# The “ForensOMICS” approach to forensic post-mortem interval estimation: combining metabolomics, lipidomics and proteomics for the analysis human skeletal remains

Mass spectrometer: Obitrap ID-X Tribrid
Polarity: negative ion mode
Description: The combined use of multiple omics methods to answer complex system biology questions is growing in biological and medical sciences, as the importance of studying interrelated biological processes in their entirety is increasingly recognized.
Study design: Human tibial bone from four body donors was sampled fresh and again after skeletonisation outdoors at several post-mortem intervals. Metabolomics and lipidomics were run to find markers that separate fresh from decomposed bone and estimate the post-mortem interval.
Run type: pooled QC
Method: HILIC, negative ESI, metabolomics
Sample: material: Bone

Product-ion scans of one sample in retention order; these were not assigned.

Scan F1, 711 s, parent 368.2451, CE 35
MEDIUM (10-30%): 126.944 197.881 199.089
LARGE (above 30% of base peak): 224.076 296.097 324.092

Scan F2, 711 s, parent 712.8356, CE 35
MEDIUM (10-30%): 101.034 103.015 110.895 112.122 113.036 122.868 181.227 185.950 372.901 397.741 440.888 500.260
LARGE (above 30% of base peak): 174.956 304.915

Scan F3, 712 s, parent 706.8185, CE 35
MEDIUM (10-30%): 95.941 194.024 212.899 322.944 325.395 502.859 523.446 641.646
LARGE (above 30% of base peak): 174.956 304.915 434.872

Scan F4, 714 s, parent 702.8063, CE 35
LARGE (above 30% of base peak): 99.971 133.980 135.844 142.114 164.927 169.986 174.956 233.905 268.934 294.885 304.914 311.980 360.835

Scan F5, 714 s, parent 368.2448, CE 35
LARGE (above 30% of base peak): 162.067 199.045 224.076 296.097 324.092 348.344

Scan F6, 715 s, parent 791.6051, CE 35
MEDIUM (10-30%): 120.098 126.061 130.070 131.902 135.877 175.037 200.809 263.027 279.706 385.238 495.827
LARGE (above 30% of base peak): 655.550 745.598

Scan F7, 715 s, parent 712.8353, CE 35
MEDIUM (10-30%): 81.110 119.985 216.784 230.212 288.935 322.992 372.901 557.017
LARGE (above 30% of base peak): 174.956 239.112 304.896 304.915

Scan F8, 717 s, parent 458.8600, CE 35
MEDIUM (10-30%): 74.023 322.885 402.331 420.429 421.659 438.058
LARGE (above 30% of base peak): 88.878 146.960 174.955 273.050 329.231

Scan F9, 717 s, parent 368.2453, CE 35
MEDIUM (10-30%): 90.048 111.935
LARGE (above 30% of base peak): 224.076 296.097 324.092

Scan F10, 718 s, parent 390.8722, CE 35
LARGE (above 30% of base peak): 99.029 102.933 102.956 108.087 109.043 146.960 174.955 181.925 232.891 240.993 247.939 260.899 263.149 317.151 355.251

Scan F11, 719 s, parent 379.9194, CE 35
MEDIUM (10-30%): 63.955 94.101 97.931 103.900 103.913 146.960
LARGE (above 30% of base peak): 174.955 175.958

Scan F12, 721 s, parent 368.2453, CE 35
LARGE (above 30% of base peak): 125.041 169.149 181.131 224.076 230.225 324.092

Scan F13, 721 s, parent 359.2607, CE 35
MEDIUM (10-30%): 75.028 93.125 144.877 174.955 216.965 326.890
LARGE (above 30% of base peak): 63.922 75.033 154.898 164.927 210.039 331.266

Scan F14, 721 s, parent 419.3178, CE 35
LARGE (above 30% of base peak): 101.969 148.955 153.827 164.927 217.975 313.800 357.282

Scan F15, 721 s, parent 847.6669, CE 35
MEDIUM (10-30%): 102.898 126.872 129.090 136.093 150.097 280.885 368.974 622.065 626.529
LARGE (above 30% of base peak): 627.518 669.565 801.660

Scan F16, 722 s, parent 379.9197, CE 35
MEDIUM (10-30%): 110.868 328.851
LARGE (above 30% of base peak): 85.034 93.939 146.960 147.964 174.955 175.958

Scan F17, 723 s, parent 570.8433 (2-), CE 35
SMALL (below 10%): 108.888 111.745 113.749 115.107 118.365 118.933 159.592
MEDIUM (10-30%): 141.007 147.266 147.293 147.301 147.319 147.328 147.338 158.866 173.400 174.345 178.170 233.901 235.492 269.007 281.756 492.470 524.333 684.306 822.423 903.362 924.969
LARGE (above 30% of base peak): 147.311 173.409 174.955 304.912 434.870

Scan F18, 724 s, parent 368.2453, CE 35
MEDIUM (10-30%): 105.896
LARGE (above 30% of base peak): 96.879 180.134 224.076 232.147 271.781 273.223 296.097 324.091

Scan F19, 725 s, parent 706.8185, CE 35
MEDIUM (10-30%): 114.956 550.961
LARGE (above 30% of base peak): 149.908 174.956 299.792 304.914 320.262 341.272 426.251 434.870

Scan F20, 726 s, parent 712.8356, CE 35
MEDIUM (10-30%): 123.852 133.041 144.819 148.952 343.035 619.391
LARGE (above 30% of base peak): 174.956 304.915 372.901 440.887

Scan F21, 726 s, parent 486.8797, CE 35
LARGE (above 30% of base peak): 74.043 88.091 121.125 173.202 174.955 197.164 304.912

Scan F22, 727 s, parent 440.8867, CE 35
SMALL (below 10%): 85.114 119.883 405.810
LARGE (above 30% of base peak): 146.960 174.955 304.913

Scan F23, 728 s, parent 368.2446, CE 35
MEDIUM (10-30%): 96.135 98.851 122.014
LARGE (above 30% of base peak): 111.983 149.967 199.044 224.076 268.065 296.097 324.092

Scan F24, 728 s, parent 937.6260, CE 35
SMALL (below 10%): 110.953 129.988 174.093 209.994 327.678 354.313 399.314 555.487 599.191
MEDIUM (10-30%): 760.523
LARGE (above 30% of base peak): 892.622

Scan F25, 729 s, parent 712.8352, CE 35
MEDIUM (10-30%): 173.894 372.901 411.864 440.889 490.066 491.862 589.569
LARGE (above 30% of base peak): 174.956 304.915

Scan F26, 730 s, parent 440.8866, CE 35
SMALL (below 10%): 75.039 127.978 161.981 161.991 211.129 234.925 251.059 295.356 341.016 388.457 390.749 402.453
MEDIUM (10-30%): 146.960
LARGE (above 30% of base peak): 174.955 304.913

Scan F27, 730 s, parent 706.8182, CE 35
MEDIUM (10-30%): 268.104 294.760 406.701 422.710 502.860
LARGE (above 30% of base peak): 174.956 304.914 434.873

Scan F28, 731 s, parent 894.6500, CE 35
LARGE (above 30% of base peak): 99.865 174.890 191.783 218.962 371.862 451.797 551.662

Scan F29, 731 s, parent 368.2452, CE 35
MEDIUM (10-30%): 78.902 174.005 185.122 261.789
LARGE (above 30% of base peak): 224.076 296.096 324.091

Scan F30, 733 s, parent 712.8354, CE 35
SMALL (below 10%): 147.033 190.903 307.715
MEDIUM (10-30%): 286.853 372.902 413.291 428.667 440.731 440.890 492.763 588.143
LARGE (above 30% of base peak): 174.956 304.915
